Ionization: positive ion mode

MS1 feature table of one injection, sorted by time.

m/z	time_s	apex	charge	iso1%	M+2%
495.131	151	4.5e4	-	-	-
139.087	153	9.6e4	-	-	-
113.035	153	5.1e4	-	-	-
234.061	153	4.9e4	-	-	-
476.090	155	2.1e5	-	-	-
545.069	155	1.3e5	-	-	-
491.061	155	1.3e5	-	-	-
451.124	155	1.2e5	-	-	-
142.086	155	5.2e4	-	-	-
284.294	155	4.9e4	-	-	-
95.024	156	1.0e5	-	-	-
496.128	156	8.8e4	-	-	-
260.076	156	8.0e4	-	-	-
199.144	156	7.6e4	-	-	-
230.066	156	7.3e4	-	-	-
287.087	156	5.1e4	-	-	-
168.123	158	2.6e5	-	-	-
110.024	158	1.7e5	-	-	-
574.105	158	6.4e4	-	-	-
133.086	158	6.0e4	-	-	-
89.060	158	5.1e4	-	-	-
452.120	159	4.3e5	-	-	-
503.161	159	3.3e5	1	27	-
518.188	159	2.0e5	-	-	-
506.116	159	1.5e5	-	-	-
528.099	159	1.3e5	-	-	-
269.074	159	1.3e5	-	-	-
228.086	159	1.2e5	-	-	-
457.076	159	7.6e4	-	-	-
197.129	159	6.8e4	-	-	-
490.064	159	5.2e4	-	-	-
183.113	159	4.5e4	-	-	-
100.076	161	1.1e5	-	-	-
123.092	161	5.7e4	-	-	-
130.086	162	1.5e5	-	-	-
223.092	162	1.2e5	-	-	-
228.048	164	4.7e5	1	11	-
298.096	164	1.1e5	-	-	-
497.068	164	9.6e4	-	-	-
523.143	164	8.9e4	-	-	-
327.066	164	8.3e4	-	-	-
610.176	164	7.2e4	-	-	-
473.071	164	5.9e4	-	-	-
152.071	164	5.6e4	-	-	-
86.060	164	4.4e4	-	-	-
529.095	165	5.1e5	1	21	-
468.115	165	4.5e5	1	19	-
520.188	165	1.4e5	-	-	-
491.081	165	1.2e5	-	-	-
467.119	165	1.2e5	-	-	-
508.117	165	1.1e5	-	-	-
333.334	165	6.5e4	-	-	-
292.029	165	6.1e4	-	-	-
207.069	165	5.6e4	-	-	-
513.064	165	5.5e4	-	-	-
524.084	165	4.3e4	-	-	-
524.140	167	3.7e5	1	21	-
486.126	167	3.6e5	1	17	-
176.055	167	6.8e4	-	-	-
436.137	167	5.8e4	-	-	-
111.055	167	5.6e4	-	-	-
543.066	167	5.3e4	-	-	-
208.154	168	1.6e5	-	-	-
187.054	168	1.2e5	-	-	-
487.159	168	8.8e4	-	-	-
161.044	168	7.8e4	-	-	-
169.097	168	5.3e4	-	-	-
453.104	168	5.1e4	-	-	-
332.331	170	1.9e5	-	-	-
443.059	170	1.7e5	-	-	-
202.180	170	1.6e5	-	-	-
523.083	170	1.1e5	-	-	-
485.129	170	8.1e4	-	-	-
259.042	170	6.9e4	-	-	-
565.165	170	6.4e4	-	-	-
204.050	171	1.8e5	-	-	-
537.185	171	1.2e5	-	-	-
256.093	171	8.8e4	-	-	-
244.043	171	7.6e4	-	-	-
104.034	171	6.4e4	-	-	-
396.113	171	6.2e4	-	-	-
442.063	171	5.3e4	-	-	-
213.123	171	4.7e4	-	-	-
155.082	173	3.3e5	-	-	-
222.061	173	2.0e5	-	-	-
243.097	173	9.4e4	-	-	-
289.103	173	8.4e4	-	-	-
506.172	173	8.1e4	-	-	-
229.082	173	5.5e4	-	-	-
229.155	173	4.9e4	-	-	-
482.131	173	4.9e4	-	-	-
143.045	173	4.8e4	-	-	-
441.140	174	4.4e5	-	-	-
510.124	174	2.8e5	1	20	-
415.065	174	1.9e5	-	-	-
290.069	174	1.6e5	-	-	-
469.073	174	9.9e4	-	-	-
446.095	174	9.6e4	-	-	-
255.170	174	6.9e4	-	-	-
804.551	174	6.8e4	-	-	-
788.541	174	6.7e4	-	-	-
463.065	174	6.6e4	-	-	-
215.103	174	6.5e4	-	-	-
367.134	174	6.2e4	-	-	-
455.178	174	5.7e4	-	-	-
447.091	176	3.7e5	1	18	-
409.113	176	3.3e5	-	-	-
167.093	176	6.4e4	-	-	-
836.544	176	4.6e4	-	-	-
738.542	176	4.5e4	-	-	-
504.172	177	8.8e4	-	-	-
188.128	177	7.5e4	-	-	-
369.102	177	7.5e4	-	-	-
906.599	177	6.3e4	-	-	-
156.029	177	5.3e4	-	-	-
531.053	177	4.8e4	-	-	-
116.071	177	4.3e4	-	-	-
87.735	177	4.3e4	-	-	-
246.097	179	1.8e5	-	-	-
542.153	179	1.3e5	-	-	-
132.066	179	9.5e4	-	-	-
160.061	179	9.4e4	-	-	-
256.850	179	7.3e4	-	-	-
840.571	179	6.7e4	-	-	-
509.129	179	6.6e4	-	-	-
170.092	179	6.3e4	-	-	-
762.527	179	5.5e4	-	-	-
742.537	179	5.2e4	-	-	-
572.163	179	5.0e4	-	-	-
215.055	179	4.4e4	-	-	-
90.177	179	4.4e4	-	-	-
216.050	180	1.1e5	-	-	-
180.066	180	5.1e4	-	-	-
748.525	180	5.0e4	-	-	-
170.118	182	2.2e5	-	-	-
184.108	182	1.7e5	-	-	-
248.113	182	1.1e5	-	-	-
142.123	182	7.1e4	-	-	-
164.067	182	6.6e4	-	-	-
855.571	182	5.3e4	-	-	-
214.180	182	4.4e4	-	-	-
146.980	184	3.0e5	-	-	-
264.107	184	1.8e5	-	-	-
218.066	184	1.7e5	-	-	-
189.087	184	7.7e4	-	-	-
216.087	184	7.3e4	-	-	-
172.060	184	6.0e4	-	-	-
368.118	184	5.6e4	-	-	-
198.076	185	4.3e5	-	-	-
234.097	185	4.1e5	1	11	-
474.090	185	2.9e5	-	-	-
454.099	185	1.2e5	-	-	-
200.055	185	7.2e4	-	-	-
230.102	185	4.7e4	-	-	-
239.175	187	1.0e5	-	-	-
435.316	187	5.7e4	-	-	-
157.170	188	2.4e5	-	-	-
271.064	190	3.4e5	-	-	-
346.093	190	3.3e5	-	-	-
364.104	190	2.1e5	-	-	-
562.427	190	1.8e5	-	-	-
567.135	190	1.5e5	-	-	-
412.125	190	1.4e5	-	-	-
350.125	190	1.3e5	-	-	-
380.134	190	1.2e5	-	-	-
481.194	190	1.2e5	-	-	-
187.108	190	8.6e4	-	-	-
345.097	190	8.6e4	-	-	-
422.145	190	7.5e4	-	-	-
306.081	190	7.0e4	-	-	-
414.141	190	5.7e4	-	-	-
277.072	191	5.3e5	-	-	-
483.167	191	3.9e5	-	-	-
277.015	191	3.2e5	-	-	-
435.054	191	3.1e5	-	-	-
255.034	191	2.7e5	-	-	-
423.141	191	2.6e5	-	-	-
294.099	191	2.3e5	-	-	-
330.084	191	2.3e5	-	-	-
422.157	191	2.0e5	-	-	-
588.138	191	1.8e5	-	-	-
246.061	191	1.5e5	-	-	-
587.141	191	1.4e5	-	-	-
231.067	191	1.3e5	-	-	-
398.146	191	1.2e5	-	-	-
628.169	191	1.1e5	-	-	-
352.121	191	1.0e5	-	-	-
219.067	191	1.0e5	-	-	-
428.106	191	9.7e4	-	-	-
540.154	191	8.4e4	-	-	-
593.094	191	8.2e4	-	-	-
412.161	191	7.7e4	-	-	-
240.087	191	7.5e4	-	-	-
159.046	191	7.3e4	-	-	-
202.090	191	7.3e4	-	-	-
404.101	191	7.2e4	-	-	-
254.037	191	7.2e4	-	-	-
187.041	191	7.1e4	-	-	-
368.099	191	7.0e4	-	-	-
541.217	191	6.9e4	-	-	-
386.086	191	6.8e4	-	-	-
627.172	191	6.6e4	-	-	-
451.028	191	6.1e4	-	-	-
237.023	191	5.7e4	-	-	-
207.018	191	5.5e4	-	-	-
353.062	191	5.1e4	-	-	-
434.057	193	2.0e5	-	-	-
249.077	193	2.0e5	-	-	-
366.155	193	1.9e5	-	-	-
342.134	193	1.7e5	-	-	-
326.105	193	1.7e5	-	-	-
347.054	193	1.5e5	-	-	-
276.076	193	1.2e5	-	-	-
447.130	193	1.0e5	-	-	-
141.035	193	8.6e4	-	-	-
177.057	193	8.3e4	-	-	-
396.130	193	7.9e4	-	-	-
273.060	193	6.6e4	-	-	-
525.375	193	6.5e4	-	-	-
543.184	193	5.9e4	-	-	-
133.049	194	2.9e5	-	-	-
275.087	194	2.5e5	-	-	-
276.019	194	9.5e4	-	-	-
350.037	194	7.7e4	-	-	-
151.060	194	6.4e4	-	-	-
522.356	196	9.5e4	-	-	-
201.056	196	9.3e4	-	-	-
409.126	196	8.9e4	-	-	-
394.150	196	8.6e4	-	-	-
393.159	196	8.0e4	-	-	-
169.061	197	5.1e5	-	-	-
319.083	197	4.9e5	-	-	-
398.109	197	3.7e5	-	-	-
395.146	197	3.1e5	-	-	-
512.159	197	1.7e5	-	-	-
347.144	197	1.3e5	-	-	-
137.071	197	8.9e4	-	-	-
357.087	197	8.6e4	-	-	-
270.315	197	8.1e4	-	-	-
344.299	197	6.3e4	-	-	-
509.190	197	6.1e4	-	-	-
486.089	197	6.0e4	-	-	-
186.089	197	6.0e4	-	-	-
327.047	197	5.8e4	-	-	-
287.056	197	5.7e4	-	-	-
371.315	197	5.7e4	-	-	-
222.097	199	1.4e5	-	-	-
207.074	199	1.1e5	-	-	-
375.049	199	9.6e4	-	-	-
75.055	199	6.3e4	-	-	-
231.124	199	5.5e4	-	-	-
360.109	199	5.5e4	-	-	-
333.140	199	4.4e4	-	-	-
245.077	200	1.8e5	-	-	-
358.079	200	1.6e5	-	-	-
146.118	200	1.2e5	-	-	-
318.087	200	1.2e5	-	-	-
457.098	200	1.2e5	-	-	-
232.081	200	9.8e4	-	-	-
149.071	200	9.6e4	-	-	-
245.194	200	7.2e4	-	-	-
663.453	200	6.9e4	-	-	-
372.130	200	6.8e4	-	-	-
300.201	200	5.9e4	-	-	-
118.050	200	4.7e4	-	-	-
213.123	200	4.4e4	-	-	-
167.082	202	3.9e5	-	-	-
202.071	202	3.8e5	-	-	-
95.060	202	3.6e5	-	-	-
458.094	202	2.8e5	-	-	-
152.071	202	2.4e5	-	-	-
271.045	202	1.5e5	-	-	-
463.049	202	1.2e5	-	-	-
397.113	202	1.1e5	-	-	-
139.050	202	8.8e4	-	-	-
371.125	202	8.8e4	-	-	-
320.086	202	7.2e4	-	-	-
188.075	202	6.7e4	-	-	-
114.068	202	5.9e4	-	-	-
271.109	202	5.5e4	-	-	-
226.092	202	5.5e4	-	-	-
352.132	202	5.4e4	-	-	-
178.071	203	9.2e4	-	-	-
462.053	203	5.6e4	-	-	-
86.060	203	4.6e4	-	-	-
127.087	205	4.5e5	-	-	-
260.076	205	7.3e4	-	-	-
230.175	205	6.2e4	-	-	-
432.238	205	5.0e4	-	-	-
838.559	205	4.5e4	-	-	-
214.071	206	3.4e5	-	-	-
219.097	206	1.7e5	-	-	-
221.170	208	5.5e4	-	-	-
345.060	208	4.8e4	-	-	-
229.155	208	4.7e4	-	-	-
289.072	209	3.9e5	-	-	-
271.074	209	3.7e5	-	-	-
168.066	209	1.8e5	-	-	-
256.263	209	1.2e5	-	-	-
288.076	209	8.0e4	-	-	-
273.071	209	7.7e4	-	-	-
131.034	209	6.8e4	-	-	-
262.092	209	5.8e4	-	-	-
196.097	209	5.5e4	-	-	-
451.063	209	5.5e4	-	-	-
90.091	209	5.5e4	-	-	-
215.055	209	4.4e4	-	-	-
116.071	209	4.4e4	-	-	-
340.104	211	1.3e5	-	-	-
523.206	211	1.3e5	-	-	-
465.152	211	1.0e5	-	-	-
457.146	211	9.4e4	-	-	-
192.159	211	9.3e4	-	-	-
539.201	211	5.8e4	-	-	-
130.060	211	4.5e4	-	-	-
425.129	212	1.6e5	-	-	-
101.071	212	8.2e4	-	-	-
218.102	212	8.1e4	-	-	-
428.084	212	7.3e4	-	-	-
197.045	212	4.7e4	-	-	-
180.078	214	2.1e5	-	-	-
174.076	214	1.5e5	-	-	-
218.085	214	1.3e5	-	-	-
230.066	214	7.7e4	-	-	-
196.126	214	7.3e4	-	-	-
444.079	214	5.6e4	-	-	-
456.149	214	5.4e4	-	-	-
508.116	214	5.1e4	-	-	-
198.149	214	5.0e4	-	-	-
430.084	214	4.3e4	-	-	-
343.063	215	1.1e5	-	-	-
150.113	215	9.3e4	-	-	-
212.149	215	5.6e4	-	-	-
234.133	215	4.8e4	-	-	-
123.040	215	4.4e4	-	-	-
343.113	217	3.6e5	-	-	-
231.097	217	2.4e5	-	-	-
150.076	217	1.5e5	-	-	-
271.092	217	1.3e5	-	-	-
686.191	217	7.7e4	-	-	-
488.179	217	6.3e4	-	-	-
302.196	217	6.0e4	-	-	-
556.168	217	5.3e4	-	-	-
302.098	218	8.6e4	-	-	-
420.318	218	8.3e4	-	-	-
180.073	218	5.1e4	-	-	-
156.066	218	4.9e4	-	-	-
217.064	220	2.9e5	-	-	-
248.170	220	7.2e4	-	-	-
586.179	220	6.7e4	-	-	-
250.092	220	6.2e4	-	-	-
221.071	220	6.1e4	-	-	-
123.092	220	4.9e4	-	-	-
338.125	221	4.9e5	1	13	-
337.128	221	1.1e5	-	-	-
289.102	221	1.0e5	-	-	-
516.173	221	7.6e4	-	-	-
664.210	221	6.6e4	-	-	-
213.087	223	7.6e4	-	-	-
442.099	223	7.1e4	-	-	-
508.075	223	6.6e4	-	-	-
172.097	223	5.5e4	-	-	-
515.079	224	1.7e5	-	-	-
181.026	224	5.3e4	-	-	-
180.078	226	3.8e5	-	-	-
180.022	226	1.8e5	-	-	-
249.071	226	1.2e5	-	-	-
118.066	226	5.0e4	-	-	-
180.079	227	3.9e5	-	-	-
252.107	227	2.0e5	-	-	-
632.183	227	1.9e5	-	-	-
366.120	227	1.6e5	-	-	-
74.060	227	8.5e4	-	-	-
531.054	227	6.9e4	-	-	-
180.061	227	6.2e4	-	-	-
169.097	227	5.3e4	-	-	-
193.090	227	5.1e4	-	-	-
125.090	227	4.9e4	-	-	-
180.100	229	7.9e4	-	-	-
672.177	229	6.1e4	-	-	-
542.153	229	5.6e4	-	-	-
509.129	229	4.8e4	-	-	-
344.116	230	7.1e4	-	-	-
164.067	230	5.9e4	-	-	-
215.103	232	2.0e5	-	-	-
650.194	232	1.2e5	-	-	-
301.102	232	7.9e4	-	-	-
172.080	232	6.7e4	-	-	-
200.092	232	6.7e4	-	-	-
544.169	232	6.5e4	-	-	-
283.064	232	5.2e4	-	-	-
310.113	232	5.1e4	-	-	-
231.124	232	5.0e4	-	-	-
543.185	232	4.7e4	-	-	-
467.119	232	4.7e4	-	-	-
180.095	233	4.0e5	-	-	-
220.082	233	2.5e5	-	-	-
72.044	233	2.2e5	-	-	-
284.060	233	1.8e5	-	-	-
88.039	233	1.0e5	-	-	-
